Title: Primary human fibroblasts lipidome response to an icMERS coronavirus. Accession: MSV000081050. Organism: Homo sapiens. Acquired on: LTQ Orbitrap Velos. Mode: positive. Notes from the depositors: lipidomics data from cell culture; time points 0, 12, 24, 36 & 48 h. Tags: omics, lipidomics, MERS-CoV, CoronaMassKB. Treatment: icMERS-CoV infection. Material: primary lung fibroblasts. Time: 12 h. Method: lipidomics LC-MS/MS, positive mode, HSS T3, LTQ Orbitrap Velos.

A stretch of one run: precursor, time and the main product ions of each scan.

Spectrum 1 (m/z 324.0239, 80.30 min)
strong (>30%): 264.117 306.325 307.323
medium (5-30%): 80.935 132.025 150.987 165.195 197.030 211.120 220.151 223.206 238.253 262.254 265.135 278.302 279.285 282.064 296.239

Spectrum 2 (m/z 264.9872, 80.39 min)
strong (>30%): 222.977 223.978 264.987
medium (5-30%): 221.993 224.979

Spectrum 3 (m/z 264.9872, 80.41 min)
strong (>30%): 132.042 133.043 247.177
medium (5-30%): 149.097 173.013 181.057 186.871 205.153 246.186
weak (<5%): 165.087 177.222 206.966 223.013 236.164

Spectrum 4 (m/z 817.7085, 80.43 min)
strong (>30%): 184.011
medium (5-30%): 185.100 799.922
weak (<5%): 186.093

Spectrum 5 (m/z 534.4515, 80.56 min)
strong (>30%): 516.629 517.502
medium (5-30%): 238.032 306.343 388.424 452.656 461.253 474.538 475.408 476.394 492.198 498.569 499.243 525.964
weak (<5%): 444.517 457.300 471.166 473.677

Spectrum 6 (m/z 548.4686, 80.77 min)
strong (>30%): 306.144 475.437 530.400 531.420
medium (5-30%): 305.220 404.494 418.512 460.758 463.560 471.427 488.370 489.327 490.435 503.296 514.411 524.042 526.380 539.920

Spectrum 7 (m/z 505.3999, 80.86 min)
strong (>30%): 487.495
medium (5-30%): 138.956 191.231 411.384 420.085 443.436 445.527 447.413 463.185 469.406 488.585 496.227 497.048
weak (<5%): 136.989 195.004 269.243 413.306 451.415

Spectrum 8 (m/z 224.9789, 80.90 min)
strong (>30%): 179.077 183.041 189.214 207.199
medium (5-30%): 109.117 111.049 125.107 137.057 165.029 168.143 175.166 184.085 196.172 206.190
weak (<5%): 112.995 207.914

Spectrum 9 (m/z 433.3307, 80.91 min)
strong (>30%): 98.984 149.023 210.950
medium (5-30%): 122.012 171.079 179.029 186.862 199.085 208.953 224.970 261.295 264.771 276.800 277.695 332.289 335.863 426.517

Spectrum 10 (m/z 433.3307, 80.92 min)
strong (>30%): 127.018 141.078 148.940 275.093 289.140 293.265 415.377 416.350
medium (5-30%): 99.105 231.277 307.207 319.070 320.948 323.030 348.933 373.071 375.176 425.467

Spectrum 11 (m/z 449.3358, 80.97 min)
strong (>30%): 85.093 141.109 142.065 289.183 290.312 291.234 309.274 389.373 431.327
medium (5-30%): 99.120 143.138 149.041 343.237 390.174 391.255 408.342 432.253 433.173

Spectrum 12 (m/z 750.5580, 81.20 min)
strong (>30%): 184.030 361.347 364.401 390.410 392.464 626.959 663.121 690.676 717.085 732.688
medium (5-30%): 500.929 511.540 519.788 609.820 625.801 688.902 692.681 714.923

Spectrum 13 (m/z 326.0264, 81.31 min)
strong (>30%): 266.076 267.096 307.385 308.338 309.336
medium (5-30%): 86.909 160.188 167.927 172.218 183.146 224.198 253.167 263.036 265.170 268.151 269.199 284.222 291.221

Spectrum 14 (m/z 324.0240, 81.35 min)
strong (>30%): 210.234 265.157 266.048 294.310 307.210
medium (5-30%): 149.173 182.039 184.175 207.246 209.164 217.263 236.244 262.192 268.224 279.201 282.180 287.349 296.812

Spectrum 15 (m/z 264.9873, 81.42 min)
strong (>30%): 222.977 223.978 224.979 264.987
medium (5-30%): 221.993
weak (<5%): 207.003

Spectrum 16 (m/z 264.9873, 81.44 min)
strong (>30%): 132.088 133.130 247.260
medium (5-30%): 121.086 127.164 137.151 138.058 145.095 149.015 181.050 191.141 205.143 206.158 207.083 209.155 219.169 229.229 248.283

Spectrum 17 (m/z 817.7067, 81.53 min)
strong (>30%): 183.996
medium (5-30%): 184.987 758.669 799.806 800.880
weak (<5%): 186.116

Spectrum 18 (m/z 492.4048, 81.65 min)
strong (>30%): 270.310 434.347 447.516 474.485 475.432
medium (5-30%): 209.123 289.271 380.354 381.268 419.278 433.391 435.434 451.183 456.467 457.429 473.876 483.013 484.211

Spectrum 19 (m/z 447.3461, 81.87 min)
strong (>30%): 141.048 289.091 307.182
medium (5-30%): 85.060 99.027 148.904

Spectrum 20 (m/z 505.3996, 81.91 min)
strong (>30%): 207.212 222.191 227.201 235.191 281.249 408.451 445.350 447.290 454.537 469.524 470.457 486.573 488.523 497.218
medium (5-30%): 219.263 388.279 393.376 482.879

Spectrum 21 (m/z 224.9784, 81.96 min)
strong (>30%): 167.130 178.999 184.051 207.185
medium (5-30%): 80.925 123.113 124.073 137.090 151.006 155.107 165.075 169.111 183.137 189.049 197.084 202.069 208.238

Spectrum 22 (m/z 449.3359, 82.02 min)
strong (>30%): 99.108 141.185 290.252 291.250 308.278 391.402
medium (5-30%): 149.013 309.252 319.291 333.369 371.309 389.306 392.404 403.729 406.287 407.284 432.460 440.722

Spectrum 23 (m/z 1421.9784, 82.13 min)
strong (>30%): 794.758 1263.439 1331.262 1337.498 1366.123 1398.879 1403.424 1404.381
medium (5-30%): 653.546 696.955 766.929 793.024 1026.464 1149.481 1210.186 1250.077 1252.842 1281.481

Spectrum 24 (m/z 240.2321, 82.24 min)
strong (>30%): 180.149 181.084 182.020 222.226
medium (5-30%): 86.120 100.064 194.089 196.134 199.013 200.040 212.238 223.234
weak (<5%): 156.082 178.140

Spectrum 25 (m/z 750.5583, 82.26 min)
strong (>30%): 184.144 361.314 390.430 626.866 665.524 688.690 690.797 732.792 733.743
medium (5-30%): 362.213 478.905 504.369 507.831 581.653 609.638 652.946 692.786 705.416

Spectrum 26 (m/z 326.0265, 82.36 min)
strong (>30%): 266.114 267.174 268.134 308.354 309.345
medium (5-30%): 128.086 155.193 167.166 181.089 182.107 183.071 224.220 236.199 238.152 265.328 272.200 281.250 284.210

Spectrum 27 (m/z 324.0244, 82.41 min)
strong (>30%): 264.167 305.349 306.284 307.206
medium (5-30%): 109.093 123.163 139.117 163.135 179.105 179.993 225.069 240.219 250.108 265.014 266.093 289.311 296.307 307.930

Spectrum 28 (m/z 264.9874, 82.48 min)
strong (>30%): 222.977 223.978 264.987
medium (5-30%): 221.993 224.979

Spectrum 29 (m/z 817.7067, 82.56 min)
strong (>30%): 184.056
medium (5-30%): 185.043 186.007 799.868 800.587

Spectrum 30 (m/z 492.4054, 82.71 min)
strong (>30%): 432.260 447.516 474.545 475.526
medium (5-30%): 97.031 270.330 278.202 338.275 393.178 406.870 429.294 433.456 434.401 448.508 450.381 456.728 460.429 469.190

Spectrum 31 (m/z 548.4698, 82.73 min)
strong (>30%): 475.439 530.482 531.433
medium (5-30%): 122.089 306.304 461.470 463.129 471.444 489.479 490.469 502.402 540.133
weak (<5%): 238.206 255.190 305.249

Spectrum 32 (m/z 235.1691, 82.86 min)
strong (>30%): 118.061
medium (5-30%): 175.113 179.155 193.087 217.222
weak (<5%): 161.067 167.128

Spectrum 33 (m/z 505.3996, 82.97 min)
strong (>30%): 487.587 488.473 497.171
medium (5-30%): 153.094 184.941 235.127 267.302 291.343 305.275 333.281 391.305 445.342 447.358 461.253 462.176 471.661 475.537 489.815

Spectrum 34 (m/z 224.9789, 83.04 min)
strong (>30%): 179.096 183.985 207.258
medium (5-30%): 137.161 151.099 163.135 165.135 183.187 189.146 208.154
weak (<5%): 99.035

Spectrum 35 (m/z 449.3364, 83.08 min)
strong (>30%): 141.170 290.216 291.245 308.175 309.301 431.506 432.366 433.183
medium (5-30%): 85.048 86.057 99.085 100.093 289.353 295.269 373.389 387.422 390.831 413.439

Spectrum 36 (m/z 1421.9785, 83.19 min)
strong (>30%): 749.883 800.700 878.404 1088.296 1174.222 1181.056 1217.172 1361.565 1385.581 1404.042 1405.726
medium (5-30%): 782.006 806.868 839.909 946.385 1150.494 1319.061 1347.379

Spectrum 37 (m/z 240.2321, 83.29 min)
strong (>30%): 181.035 181.905 222.083
medium (5-30%): 86.107 90.099 100.112 127.953 152.149 155.151 180.088 196.143 198.217 199.183 204.235 223.136
weak (<5%): 195.199

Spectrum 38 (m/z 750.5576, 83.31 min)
strong (>30%): 184.028 387.445 390.397 507.674 626.672 627.621 732.939
medium (5-30%): 361.352 364.433 472.476 577.630 615.635 676.871 692.606 705.799 707.584 715.558 733.978

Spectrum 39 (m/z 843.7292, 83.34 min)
strong (>30%): 184.011 826.002
medium (5-30%): 784.733 785.863
weak (<5%): 760.749 783.786

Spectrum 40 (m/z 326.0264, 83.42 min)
strong (>30%): 266.136 267.127 308.334 309.371
medium (5-30%): 154.111 166.049 193.124 237.112 240.993 251.233 253.233 256.247 268.251 270.220 280.180 283.146 285.075 289.267

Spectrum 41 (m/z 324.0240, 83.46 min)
strong (>30%): 264.028 265.103 305.258 306.214 307.162
medium (5-30%): 109.084 123.045 204.100 222.180 237.194 252.201 253.212 263.302 266.017 280.256 282.279 287.327 291.192

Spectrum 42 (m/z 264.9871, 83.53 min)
strong (>30%): 222.977 223.978 224.979 264.987
medium (5-30%): 221.993

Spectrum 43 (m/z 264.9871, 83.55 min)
strong (>30%): 205.110 247.279
medium (5-30%): 127.155 139.052 151.170 155.096 159.177 163.150 177.144 181.062 182.168 191.190 193.037 206.908 219.197 228.812 236.007 237.235

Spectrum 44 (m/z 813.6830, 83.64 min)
strong (>30%): 184.032
medium (5-30%): 754.684 755.484 795.764
weak (<5%): 756.728 769.422 784.173

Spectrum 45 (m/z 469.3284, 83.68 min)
strong (>30%): 329.320 409.291 451.389 452.440
medium (5-30%): 247.294 295.331 368.288 382.249 393.697 408.458 410.254 425.372 427.415 430.424 439.472 450.418 460.701 461.368

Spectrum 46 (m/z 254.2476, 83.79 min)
strong (>30%): 193.106 212.154 218.214 219.216 226.127 236.168 237.249
medium (5-30%): 112.132 137.069 147.052 148.161 151.171 181.076 187.236 194.042 195.177 196.083 227.264

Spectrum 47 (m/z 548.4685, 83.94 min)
strong (>30%): 475.403 530.672 531.478
medium (5-30%): 230.230 235.102 305.197 306.198 359.284 371.380 372.382 400.375 445.523 449.226 463.137 488.351 489.423 506.252 540.035

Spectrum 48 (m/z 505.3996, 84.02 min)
strong (>30%): 121.045 379.406 445.461 447.354 463.400 488.426 497.545
medium (5-30%): 163.048 221.088 245.257 283.184 291.178 347.265 410.028 421.287 441.542 446.424 489.285

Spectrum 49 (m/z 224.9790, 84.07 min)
strong (>30%): 179.011 207.000
medium (5-30%): 57.940 97.122 109.118 123.123 146.964 165.120 166.162 169.087 181.089 182.120 182.997 183.966 189.069 197.054 208.216
weak (<5%): 75.067

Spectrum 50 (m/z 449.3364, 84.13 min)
strong (>30%): 141.149 142.072 290.167 291.174 391.176 431.380
medium (5-30%): 85.034 86.113 99.108 100.059 143.115 289.256 308.359 309.243 364.121 389.349 408.329 439.831

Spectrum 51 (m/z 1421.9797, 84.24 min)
strong (>30%): 794.883 1262.902 1361.549 1404.632
medium (5-30%): 724.118 909.771 1035.180 1039.278 1100.410 1151.025 1167.789 1316.535 1337.791 1403.240

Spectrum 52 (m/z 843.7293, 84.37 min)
strong (>30%): 183.994
medium (5-30%): 825.871

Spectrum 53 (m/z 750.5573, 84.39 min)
strong (>30%): 184.051 364.301 609.880 626.687 690.804 692.561 732.867
medium (5-30%): 359.275 386.291 390.232 392.232 504.402 665.473 683.265 707.787 713.827 732.204 733.713

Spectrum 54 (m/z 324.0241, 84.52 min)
strong (>30%): 264.220 265.117 289.290 305.296 307.301
medium (5-30%): 125.105 138.020 149.183 178.065 179.042 183.236 210.183 225.176 239.280 267.269 280.101 287.247 296.258

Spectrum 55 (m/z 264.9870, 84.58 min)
strong (>30%): 222.977 223.978 224.979 264.987
medium (5-30%): 221.993

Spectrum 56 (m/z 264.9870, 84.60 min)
strong (>30%): 132.087 247.306
medium (5-30%): 115.052 134.125 137.041 181.091 191.214 223.149
weak (<5%): 97.114 146.099 205.150 219.210 229.235

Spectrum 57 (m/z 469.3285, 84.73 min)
strong (>30%): 329.197 409.324 410.303 451.377 452.493
medium (5-30%): 193.835 209.105 213.187 223.123 269.239 315.072 351.301 356.426 411.349 430.387 433.308 439.520 453.259

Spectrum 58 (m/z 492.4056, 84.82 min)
strong (>30%): 270.293 447.534 474.483
medium (5-30%): 123.138 180.017 210.115 224.207 325.291 360.421 387.217 390.283 414.944 431.492 432.439 433.415 435.299 456.697 475.467

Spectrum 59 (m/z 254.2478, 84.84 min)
strong (>30%): 100.047 226.109 236.201 237.229
medium (5-30%): 113.149 123.078 140.963 142.002 166.005 169.122 193.188 194.157 196.133 208.058 212.153 218.201 219.240 238.253

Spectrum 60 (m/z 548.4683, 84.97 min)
strong (>30%): 305.217 475.423 530.653 531.458 540.014
medium (5-30%): 306.160 417.276 461.398 470.712 474.210 488.351 489.313 490.325 491.193 503.474 513.342 525.248 537.087

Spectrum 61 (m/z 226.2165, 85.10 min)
strong (>30%): 86.122 166.156 208.124
medium (5-30%): 124.968 138.119 140.025 141.117 142.082 150.072 153.176 163.943 168.078 181.008 184.134 184.946 197.950 204.022 209.148

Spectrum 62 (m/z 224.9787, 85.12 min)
strong (>30%): 179.096 184.029 207.078
medium (5-30%): 57.025 165.044 183.117 189.134 197.102
weak (<5%): 160.965

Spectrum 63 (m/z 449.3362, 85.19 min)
strong (>30%): 141.103 290.178 291.208 389.170 431.427
medium (5-30%): 85.104 99.100 100.130 142.073 195.067 289.236 308.381 309.354 365.086 375.372 391.302 407.249 413.376

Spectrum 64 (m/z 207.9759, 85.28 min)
strong (>30%): 207.976
weak (<5%): 91.997 105.947 148.113 166.088 185.855 190.121 190.159

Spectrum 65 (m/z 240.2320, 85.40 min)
strong (>30%): 180.081 181.036 182.013 196.229 222.089
medium (5-30%): 72.092 86.072 114.011 124.046 125.091 134.104 150.120 166.091 197.060 198.085 199.009 200.032 223.032

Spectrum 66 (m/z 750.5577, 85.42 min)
strong (>30%): 184.039 186.052 361.354 364.407 387.395 390.472 507.573 626.677 646.097 692.705 714.931 715.742
medium (5-30%): 269.271 392.468 562.387 610.469 627.322 673.018

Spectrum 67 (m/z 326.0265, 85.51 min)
strong (>30%): 224.979 266.006 266.990
weak (<5%): 223.978

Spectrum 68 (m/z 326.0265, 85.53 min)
strong (>30%): 251.189 266.181 308.318 309.262
medium (5-30%): 135.079 179.207 180.919 185.207 245.147 264.110 267.288 270.213 279.149 280.220 282.299 283.232 284.168 290.249

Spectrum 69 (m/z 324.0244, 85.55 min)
strong (>30%): 222.977 264.003 264.987

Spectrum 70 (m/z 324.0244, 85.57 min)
strong (>30%): 118.124 264.189 265.068 278.263 281.799 287.314 305.224
medium (5-30%): 161.866 178.143 178.951 180.097 181.150 186.125 245.143 247.282 252.109 263.315 266.111

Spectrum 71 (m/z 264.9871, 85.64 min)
strong (>30%): 222.977 223.978 264.987
medium (5-30%): 221.993 224.979

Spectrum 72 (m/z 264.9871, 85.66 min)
strong (>30%): 132.062 133.131 247.148
medium (5-30%): 149.065 163.134 181.030 205.109 207.122 223.116 237.139 248.000
weak (<5%): 138.097 191.172 201.240 219.031

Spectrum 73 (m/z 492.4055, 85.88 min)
strong (>30%): 447.542 475.533
medium (5-30%): 149.182 263.186 325.193 362.120 375.274 407.212 429.489 431.404 432.294 433.465 434.316 435.276 439.489 448.206 476.705 484.076

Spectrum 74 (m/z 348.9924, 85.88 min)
strong (>30%): 114.093 232.868 274.791 275.002 288.984 346.312
